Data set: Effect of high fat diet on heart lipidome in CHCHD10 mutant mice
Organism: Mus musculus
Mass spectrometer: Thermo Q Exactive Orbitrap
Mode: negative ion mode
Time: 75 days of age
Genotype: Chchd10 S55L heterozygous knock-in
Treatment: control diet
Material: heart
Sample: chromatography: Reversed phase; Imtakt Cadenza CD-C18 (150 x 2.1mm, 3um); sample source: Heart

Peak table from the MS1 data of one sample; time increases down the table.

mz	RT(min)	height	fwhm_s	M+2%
320.8870	0.18	9.7e4	18	-
214.8805	0.18	7.3e4	14	-
304.9147	0.73	1.0e5	97	-
242.9439	1.59	4.6e4	92	-
709.0342	1.78	6.0e4	5	-
628.0573	1.80	3.2e5	6	15
687.0519	1.80	1.8e5	7	-
670.0493	1.80	1.1e5	6	-
703.0173	1.80	9.2e4	6	-
293.1765	1.80	8.5e4	106	-
676.0668	1.80	8.3e4	7	-
580.0477	1.80	8.3e4	5	-
690.0282	1.80	7.9e4	6	-
696.0455	1.80	6.3e4	6	-
806.1334	1.80	6.2e4	6	-
639.0083	1.80	6.0e4	5	-
712.0111	1.80	5.2e4	6	-
560.0821	1.82	2.4e5	6	-
536.0696	1.82	1.1e5	7	-
574.0599	1.82	8.8e4	6	-
989.3215	1.82	8.1e4	6	-
315.0332	1.82	7.8e4	6	-
1151.3761	1.82	7.3e4	5	-
297.1536	1.82	7.0e4	103	-
507.0836	1.82	6.7e4	7	-
642.0175	1.82	5.3e4	5	-
1035.3282	1.82	5.2e4	5	-
784.1512	1.84	5.6e5	7	9
536.1149	1.84	5.4e5	5	-
325.0149	1.84	4.5e5	5	-
686.1426	1.84	3.1e5	5	-
540.0544	1.84	2.8e5	6	-
613.1406	1.84	2.8e5	6	-
231.9318	1.84	2.7e5	5	-
565.0484	1.84	2.5e5	6	-
353.0486	1.84	2.2e5	4	-
430.9924	1.84	2.2e5	4	-
325.1849	1.84	2.1e5	100	-
311.1694	1.84	2.1e5	104	-
533.1058	1.84	2.0e5	6	-
336.0165	1.84	1.9e5	6	-
662.1028	1.84	1.9e5	7	-
728.1539	1.84	1.7e5	6	-
827.2688	1.84	1.6e5	5	-
629.1360	1.84	1.5e5	7	-
542.0708	1.84	1.3e5	6	-
446.9650	1.84	1.2e5	5	-
405.0742	1.84	8.9e4	4	-
428.0266	1.84	6.3e4	5	-
354.0616	1.84	5.1e4	5	-
248.9220	1.84	5.1e4	5	-
535.0385	1.84	4.2e4	4	-
665.2155	1.86	4.4e5	6	-
711.2212	1.86	4.4e5	6	-
654.1237	1.86	4.1e5	4	-
298.0699	1.86	3.8e5	14	-
324.0944	1.86	3.5e5	6	-
272.0449	1.86	3.4e5	5	-
253.0502	1.86	2.9e5	5	-
337.0781	1.86	2.9e5	6	-
553.1290	1.86	2.8e5	4	-
302.0555	1.86	2.8e5	5	-
239.0345	1.86	2.4e5	5	-
267.0658	1.86	1.8e5	4	-
604.1433	1.86	1.7e5	5	-
356.0595	1.86	1.6e5	5	-
305.0645	1.86	1.5e5	5	-
243.0277	1.86	1.3e5	8	-
308.0991	1.86	1.2e5	6	-
290.1725	1.86	1.1e5	5	-
541.0357	1.86	9.3e4	6	-
332.0312	1.86	8.4e4	8	-
445.0534	1.86	8.2e4	6	-
1266.9872	1.86	7.6e4	106	-
322.0450	1.86	7.1e4	8	-
289.0335	1.86	6.1e4	6	-
1566.9682	1.86	5.7e4	105	-
539.1391	1.88	3.5e5	9	-
503.1625	1.88	2.9e5	5	-
225.0996	1.88	2.7e5	5	-
229.0120	1.88	2.6e5	17	-
236.0237	1.88	2.1e5	5	-
617.1553	1.88	1.6e5	6	-
274.1777	1.88	1.4e5	5	-
254.0343	1.88	1.3e5	5	-
330.0468	1.88	1.2e5	7	-
230.1512	1.88	7.0e4	7	-
1065.9944	1.88	4.8e4	8	-
1166.9941	1.88	4.2e4	104	-
414.0437	1.90	3.2e5	7	-
340.9888	1.90	1.6e5	10	-
633.1295	1.90	1.4e5	5	-
383.1154	1.90	1.3e5	7	-
342.9848	1.90	8.6e4	6	-
313.0312	1.90	8.3e4	5	-
520.9710	1.90	7.9e4	5	-
327.0105	1.90	7.1e4	7	-
644.0315	1.90	5.7e4	11	-
452.9839	1.92	3.1e5	7	-
430.0181	1.92	2.7e5	9	-
468.9577	1.92	2.2e5	8	-
264.9346	1.92	2.1e5	9	-
341.1093	1.92	1.8e5	7	-
624.0529	1.92	1.6e5	10	-
437.0098	1.92	1.5e5	8	-
419.9889	1.92	1.5e5	9	-
412.0203	1.92	1.3e5	8	-
292.0726	1.92	1.3e5	5	-
343.1250	1.92	1.2e5	6	-
404.0146	1.92	1.1e5	6	-
386.0630	1.92	1.1e5	5	-
238.9941	1.92	9.7e4	6	-
341.0851	1.92	8.8e4	5	-
258.0621	1.92	8.8e4	5	-
233.9846	1.92	7.7e4	5	-
214.0487	1.93	4.0e5	10	-
387.1150	1.93	3.1e5	7	-
313.1135	1.93	3.1e5	6	-
442.9549	1.93	2.4e5	7	-
280.9088	1.93	2.3e5	6	-
203.0207	1.93	1.7e5	6	-
270.8800	1.93	1.6e5	5	-
256.0465	1.93	1.5e5	5	-
417.9655	1.93	1.4e5	6	-
348.8961	1.93	1.4e5	5	-
284.0416	1.93	1.4e5	5	-
420.9736	1.93	1.3e5	7	-
296.8825	1.93	1.3e5	7	-
206.1035	1.93	1.3e5	8	-
401.9917	1.93	1.2e5	5	-
355.9441	1.93	1.2e5	6	-
236.0155	1.93	1.2e5	5	-
417.8771	1.93	1.2e5	5	-
404.9991	1.93	1.1e5	9	-
541.1363	1.93	1.0e5	10	-
379.0714	1.93	1.0e5	5	-
366.0146	1.93	9.4e4	7	-
449.9344	1.93	9.2e4	7	-
349.9987	1.93	8.8e4	6	-
381.9888	1.93	8.2e4	6	-
298.1139	1.95	5.7e5	6	-
251.0323	1.95	5.4e5	5	-
281.0218	1.95	5.1e5	6	-
229.0233	1.95	4.7e5	8	-
272.0891	1.95	3.2e5	16	-
267.0063	1.95	3.0e5	7	-
352.1223	1.95	2.9e5	5	-
359.9181	1.95	2.8e5	7	-
404.9309	1.95	2.8e5	5	-
203.9947	1.95	2.7e5	6	-
491.0296	1.95	2.7e5	6	-
251.9894	1.95	2.6e5	8	-
267.9634	1.95	2.6e5	9	-
233.0780	1.95	2.3e5	6	-
218.9946	1.95	2.3e5	7	-
241.9607	1.95	2.2e5	6	-
531.9934	1.95	2.1e5	6	-
257.9348	1.95	2.1e5	5	-
224.9591	1.95	1.9e5	5	-
337.0536	1.95	1.9e5	6	-
428.8983	1.95	1.8e5	7	-
349.8890	1.95	1.7e5	6	-
365.9728	1.95	1.7e5	7	-
284.0989	1.95	1.7e5	6	-
285.1129	1.95	1.6e5	8	-
493.0530	1.95	1.6e5	7	-
323.0888	1.95	1.6e5	8	-
487.1788	1.95	1.6e5	6	-
219.9786	1.95	1.5e5	6	-
282.0111	1.95	1.4e5	7	-
266.0374	1.95	1.4e5	5	-
422.9538	1.95	1.3e5	6	-
297.0108	1.95	1.2e5	8	-
433.8504	1.95	1.2e5	6	-
512.9698	1.95	1.2e5	5	-
328.9628	1.95	1.2e5	6	-
381.9469	1.95	1.1e5	6	-
406.9275	1.95	1.1e5	5	-
316.9825	1.95	1.1e5	6	-
482.1045	1.95	1.0e5	7	-
496.8864	1.95	1.0e5	5	-
294.0174	1.95	1.0e5	7	-
352.0530	1.95	9.9e4	9	-
205.9920	1.95	9.4e4	7	-
329.0871	1.95	9.2e4	8	-
332.9564	1.95	9.1e4	8	-
391.9829	1.95	9.0e4	6	-
395.0453	1.95	8.7e4	6	-
377.0197	1.95	8.7e4	7	-
204.0045	1.95	8.1e4	6	-
616.0440	1.95	7.8e4	9	-
574.9014	1.95	7.0e4	5	-
475.0558	1.95	7.0e4	5	-
433.9605	1.95	6.2e4	6	-
353.0374	1.95	5.9e4	7	-
216.0217	1.95	5.4e4	7	-
288.1207	1.95	4.3e4	12	-
418.0011	1.97	5.3e5	6	-
215.0330	1.97	5.2e5	7	-
523.8816	1.97	5.0e5	6	-
